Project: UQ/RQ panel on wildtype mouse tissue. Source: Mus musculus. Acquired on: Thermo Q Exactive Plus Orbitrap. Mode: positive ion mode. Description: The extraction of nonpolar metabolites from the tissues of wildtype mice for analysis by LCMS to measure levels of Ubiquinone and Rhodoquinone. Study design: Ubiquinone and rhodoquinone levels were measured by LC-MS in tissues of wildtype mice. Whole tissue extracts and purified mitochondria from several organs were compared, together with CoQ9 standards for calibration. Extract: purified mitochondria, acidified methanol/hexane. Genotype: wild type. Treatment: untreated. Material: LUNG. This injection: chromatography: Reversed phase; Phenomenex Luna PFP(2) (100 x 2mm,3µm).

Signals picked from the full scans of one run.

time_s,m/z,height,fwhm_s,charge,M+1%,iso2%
575,790.585,1.5e4,9,-,-,-
575,643.520,1.5e4,8,-,-,-
575,648.476,1.5e4,1,-,-,-
575,707.492,1.4e4,4,-,-,-
575,751.531,2.1e4,6,-,-,-
575,913.718,1.6e4,8,-,-,-
575,612.505,1.3e4,12,-,-,-
575,746.558,1.5e4,6,-,-,-
576,762.560,1.7e4,5,-,-,-
576,710.502,1.7e4,2,-,-,-
576,863.617,1.5e4,3,-,-,-
576,776.578,1.6e4,8,-,-,-
576,614.486,2.9e4,6,-,-,-
576,920.709,2.9e4,40,-,-,-
576,909.694,2.4e4,11,-,-,-
576,686.544,2.3e4,16,-,-,-
576,898.748,2.0e4,2,-,-,-
576,726.454,2.0e4,17,-,-,-
576,870.717,1.9e4,2,-,-,-
576,767.531,1.8e4,2,-,-,-
576,677.478,1.8e4,1,-,-,-
576,935.713,1.5e4,2,-,-,-
577,737.550,3.1e4,12,-,-,-
577,635.464,3.0e4,16,1,33,-
577,917.705,2.1e4,12,-,-,-
577,810.547,2.0e4,1,-,-,-
577,746.568,1.6e4,2,-,-,-
577,643.519,1.5e4,6,-,-,-
577,730.555,2.4e4,1,-,-,-
577,836.586,2.1e4,9,-,-,-
577,891.683,2.0e4,8,-,-,-
577,819.603,1.8e4,4,-,-,-
577,913.713,1.6e4,3,-,-,-
577,610.615,5.1e4,16,-,-,-
577,870.707,2.0e4,4,-,-,-
577,776.581,1.5e4,2,-,-,-
578,713.447,2.4e4,9,-,-,-
578,922.736,2.3e4,5,-,-,-
578,885.700,2.1e4,7,-,-,-
578,867.697,1.9e4,2,-,-,-
578,871.717,1.8e4,3,-,-,-
578,935.699,1.6e4,5,-,-,-
578,814.642,1.4e4,7,-,-,-
578,601.471,1.9e4,4,-,-,-
578,898.753,1.8e4,2,-,-,-
578,863.622,1.5e4,5,-,-,-
578,777.582,1.4e4,9,-,-,-
578,911.701,1.9e4,3,1,65,-
578,673.535,1.6e4,6,-,-,-
578,710.510,1.7e4,6,-,-,-
578,776.573,1.4e4,1,-,-,-
579,817.452,3.2e4,9,-,-,-
579,810.553,2.9e4,97,-,-,-
579,883.680,1.5e4,5,-,-,-
579,774.449,1.7e4,13,-,-,-
579,690.527,1.6e4,4,-,-,-
579,791.561,1.4e4,5,-,-,-
579,689.526,2.0e4,6,1,66,-
579,891.689,1.5e4,1,-,-,-
579,880.624,1.4e4,4,-,-,-
579,610.627,4.7e4,1,-,-,-
580,677.488,1.8e4,5,-,-,-
580,617.477,1.5e4,1,-,-,-
580,629.501,2.2e4,14,-,-,-
580,649.442,1.7e4,5,-,-,-
580,923.762,2.1e4,3,1,64,-
580,867.692,1.6e4,3,-,-,-
580,605.421,1.5e4,2,-,-,-
580,744.583,1.5e4,7,-,-,-
581,721.498,1.5e4,6,-,-,-
581,880.615,1.5e4,2,-,-,-
581,659.510,1.4e4,5,-,-,-
581,704.517,2.1e4,27,-,-,-
581,911.697,1.7e4,2,-,-,-
581,605.530,1.7e4,6,-,-,-
581,858.666,1.3e4,2,-,-,-
581,934.883,2.5e4,24,1,68,40
581,811.564,1.5e4,3,-,-,-
582,683.429,1.9e4,1,1,50,-
582,639.412,1.8e4,2,-,-,-
582,753.511,2.2e4,16,-,-,-
582,604.343,2.2e4,1,-,-,-
582,767.535,1.8e4,5,-,-,-
582,609.308,1.6e4,1,-,-,-
582,613.342,4.5e4,1,1,42,-
582,696.435,3.8e4,1,-,-,-
582,740.459,3.1e4,1,-,-,-
582,745.418,2.0e4,1,-,-,-
582,653.425,1.8e4,1,-,-,-
582,657.370,4.0e4,1,1,26,-
582,723.510,3.3e4,55,-,-,-
582,701.401,3.2e4,1,-,-,-
582,854.584,2.5e4,3,-,-,-
582,730.428,2.2e4,3,-,-,-
582,840.558,2.0e4,1,-,-,-
582,775.583,1.8e4,6,-,-,-
582,687.425,1.8e4,2,-,-,-
582,601.860,1.6e4,1,2,69,-
582,643.910,1.5e4,1,-,-,-
582,856.576,2.0e4,1,-,-,-
582,638.651,1.7e4,2,-,-,-
582,726.538,2.2e4,3,-,-,-
582,914.759,1.7e4,2,-,-,-
582,861.497,1.4e4,1,1,86,-
583,765.520,3.4e4,1,-,-,-
583,793.589,2.7e4,3,-,-,-
583,892.696,1.9e4,1,-,-,-
583,746.562,1.7e4,6,-,-,-
583,804.599,1.4e4,2,-,-,-
583,782.436,1.7e4,4,1,56,-
583,891.545,1.7e4,1,-,-,-
583,872.718,1.4e4,1,-,-,-
583,735.572,4.6e4,1,-,-,-
583,776.568,4.1e4,1,-,-,-
583,794.605,2.8e4,3,-,-,-
583,886.769,2.4e4,1,-,-,-
583,606.783,2.4e4,2,-,-,-
583,819.601,2.1e4,2,-,-,-
583,698.667,1.9e4,3,-,-,-
583,863.519,1.8e4,2,-,-,-
583,914.767,1.7e4,6,-,-,-
583,880.625,1.6e4,2,-,-,-
583,693.472,1.5e4,3,-,-,-
583,692.923,1.4e4,1,-,-,-
583,680.692,2.9e4,2,-,-,-
583,647.678,2.9e4,2,-,-,-
583,677.692,2.4e4,3,-,-,-
583,676.683,2.3e4,2,-,-,-
583,809.579,2.3e4,2,-,-,-
583,696.659,2.1e4,1,-,-,-
583,688.742,1.9e4,1,-,-,-
583,927.513,1.8e4,1,-,-,-
583,857.577,1.6e4,1,-,-,-
583,916.552,1.5e4,1,-,-,-
583,675.679,1.4e4,1,-,-,-
583,631.781,4.4e4,2,-,-,-
583,648.678,4.3e4,2,-,-,-
583,937.530,3.2e4,4,1,71,-
583,649.672,2.7e4,2,-,-,-
583,848.629,2.1e4,6,-,-,-
583,699.761,2.0e4,2,-,-,-
583,666.657,1.9e4,2,-,-,-
583,651.682,1.8e4,2,-,-,-
583,707.685,1.8e4,2,-,-,-
583,898.598,1.8e4,2,-,-,-
583,849.615,1.7e4,1,-,-,-
583,687.646,1.7e4,2,-,-,-
583,715.665,1.7e4,1,-,-,-
583,669.655,1.6e4,1,-,-,-
583,649.439,1.5e4,1,-,-,-
583,829.625,1.4e4,2,-,-,-
583,708.686,1.4e4,1,-,-,-
583,906.547,1.4e4,2,-,-,-
583,632.778,5.4e4,2,1,63,41
583,621.751,5.0e4,2,-,-,-
583,622.747,4.7e4,2,-,-,-
583,612.719,3.5e4,2,-,-,-
583,679.692,3.0e4,2,-,-,-
583,681.688,2.8e4,2,-,-,-
583,630.791,2.5e4,1,-,-,-
583,620.765,2.4e4,2,-,-,-
583,833.596,2.1e4,2,-,-,-
583,657.695,2.1e4,1,-,-,-
583,913.533,1.9e4,1,-,-,-
583,800.622,1.8e4,3,-,-,-
583,901.554,1.8e4,2,-,-,-
583,716.654,1.8e4,1,-,-,-
583,661.719,1.7e4,2,-,-,-
583,709.685,1.7e4,2,-,-,-
583,926.570,1.4e4,2,-,-,-
583,781.439,1.3e4,4,-,-,-
583,623.742,4.6e4,2,-,-,-
583,613.719,3.6e4,2,1,62,-
583,611.718,3.4e4,2,-,-,-
583,658.694,3.1e4,2,-,-,-
583,689.734,3.0e4,2,-,-,-
583,678.700,2.9e4,1,-,-,-
583,690.735,2.6e4,2,-,-,-
583,820.599,2.5e4,2,1,80,-
583,630.785,2.5e4,2,-,-,-
583,832.593,2.0e4,3,-,-,-
583,902.540,1.7e4,2,-,-,-
583,616.707,1.7e4,1,-,-,-
583,607.778,1.4e4,1,-,-,-
583,874.732,1.4e4,1,-,-,-
583,733.667,1.4e4,1,-,-,-
583,910.527,1.4e4,1,-,-,-
584,681.702,2.5e4,2,-,-,-
584,662.727,2.2e4,1,-,-,-
584,635.765,2.2e4,2,-,-,-
584,610.721,2.2e4,3,-,-,-
584,726.671,1.9e4,1,-,-,-
584,657.987,1.9e4,2,-,-,-
584,706.711,1.9e4,2,-,-,-
584,660.717,1.8e4,1,-,-,-
584,890.525,1.4e4,2,-,-,-
584,764.653,1.4e4,1,-,-,-
584,831.649,1.3e4,2,-,-,-
584,927.778,3.2e4,3,-,-,-
584,963.559,2.5e4,5,1,76,-
